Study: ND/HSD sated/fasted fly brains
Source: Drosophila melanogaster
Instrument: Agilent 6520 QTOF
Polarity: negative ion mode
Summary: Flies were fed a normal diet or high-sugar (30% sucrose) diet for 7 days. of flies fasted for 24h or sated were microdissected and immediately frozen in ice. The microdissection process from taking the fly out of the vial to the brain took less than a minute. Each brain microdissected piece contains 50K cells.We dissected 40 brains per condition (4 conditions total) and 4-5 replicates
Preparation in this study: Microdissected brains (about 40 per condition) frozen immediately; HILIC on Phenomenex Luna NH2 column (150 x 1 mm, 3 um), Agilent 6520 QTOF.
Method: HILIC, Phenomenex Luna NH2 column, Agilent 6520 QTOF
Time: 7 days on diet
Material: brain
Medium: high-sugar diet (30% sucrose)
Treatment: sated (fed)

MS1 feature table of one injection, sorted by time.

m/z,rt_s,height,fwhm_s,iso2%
140.939,818,8.7e2,31,-
230.925,819,1.4e3,52,-
124.963,819,9.2e2,38,-
216.924,819,8.8e2,18,-
285.100,819,7.0e2,29,-
258.984,820,8.7e2,17,-
262.874,820,8.1e2,22,-
255.107,821,1.4e3,47,-
158.951,821,9.1e2,19,-
302.943,821,8.1e2,14,-
235.181,821,7.0e2,39,-
248.972,822,2.2e3,93,-
135.030,822,2.1e3,21,-
164.966,822,1.2e3,19,-
286.969,822,1.2e3,6,-
314.924,822,7.8e2,6,-
176.928,823,1.7e3,60,-
94.981,823,1.6e3,114,-
174.955,823,1.5e3,28,-
214.932,823,1.1e3,17,-
262.952,823,1.0e3,23,-
354.856,823,7.9e2,15,-
336.957,823,7.8e2,17,-
288.906,823,6.9e2,19,-
244.905,824,1.5e3,53,-
280.972,824,9.6e2,9,-
174.106,824,8.5e2,49,-
220.945,824,8.4e2,16,-
193.053,824,7.6e2,25,-
217.003,825,1.4e3,23,-
164.973,825,1.4e3,23,-
233.924,825,8.7e2,13,-
301.050,825,7.7e2,22,-
156.952,826,2.6e3,114,-
192.065,826,6.9e2,15,-
178.059,828,1.2e3,33,-
238.900,828,1.1e3,39,-
152.938,830,1.1e3,23,-
280.968,831,8.8e2,10,-
233.050,831,8.1e2,27,-
220.940,831,7.3e2,14,-
180.945,832,8.3e2,7,-
292.896,833,1.2e3,26,-
191.056,834,1.8e3,20,-
210.918,834,8.4e2,10,-
245.045,834,7.7e2,13,-
157.123,835,2.4e3,156,-
156.985,835,1.3e3,15,-
171.137,835,1.0e3,8,-
230.923,836,9.9e2,18,-
222.926,836,8.3e2,34,-
98.952,838,2.0e3,85,-
316.883,838,7.1e2,6,-
195.085,839,2.5e3,25,-
238.902,839,8.2e2,6,-
231.063,839,7.1e2,21,-
247.044,840,8.8e2,25,-
140.938,841,8.7e2,30,-
234.921,841,8.7e2,16,-
216.921,841,8.0e2,31,-
199.170,842,7.3e2,20,-
248.973,843,1.8e3,11,-
993.000,843,1.3e3,9,-
143.107,844,1.1e3,23,-
336.898,844,8.3e2,4,-
192.956,844,7.9e2,47,-
174.954,845,1.7e3,23,-
214.934,845,1.2e3,16,-
991.489,845,7.5e2,15,-
989.979,846,1.5e3,15,-
1000.958,846,1.3e3,8,-
179.058,846,8.1e2,14,-
1000.944,848,1.2e3,17,-
156.987,848,1.2e3,20,-
195.083,849,2.5e3,10,-
352.863,849,7.1e2,38,-
246.981,852,1.1e3,9,-
142.021,852,7.6e2,13,-
174.103,854,7.9e2,12,-
211.060,854,7.9e2,12,-
976.461,855,1.3e3,15,-
966.473,855,1.3e3,17,-
233.046,855,7.7e2,9,-
986.967,856,7.3e2,15,-
352.867,857,9.3e2,8,-
174.956,858,1.7e3,5,-
975.962,858,1.3e3,14,-
233.921,862,8.5e2,33,-
233.047,864,7.1e2,31,-
982.993,865,2.3e3,12,-
195.083,865,1.6e3,30,-
210.917,865,1.2e3,33,-
246.981,865,9.2e2,9,-
254.903,866,9.0e2,9,-
158.951,867,7.5e2,21,-
246.896,867,7.4e2,17,-
950.954,868,1.5e3,14,-
171.138,868,9.3e2,42,-
983.992,868,6.9e2,26,-
244.903,872,1.2e3,8,-
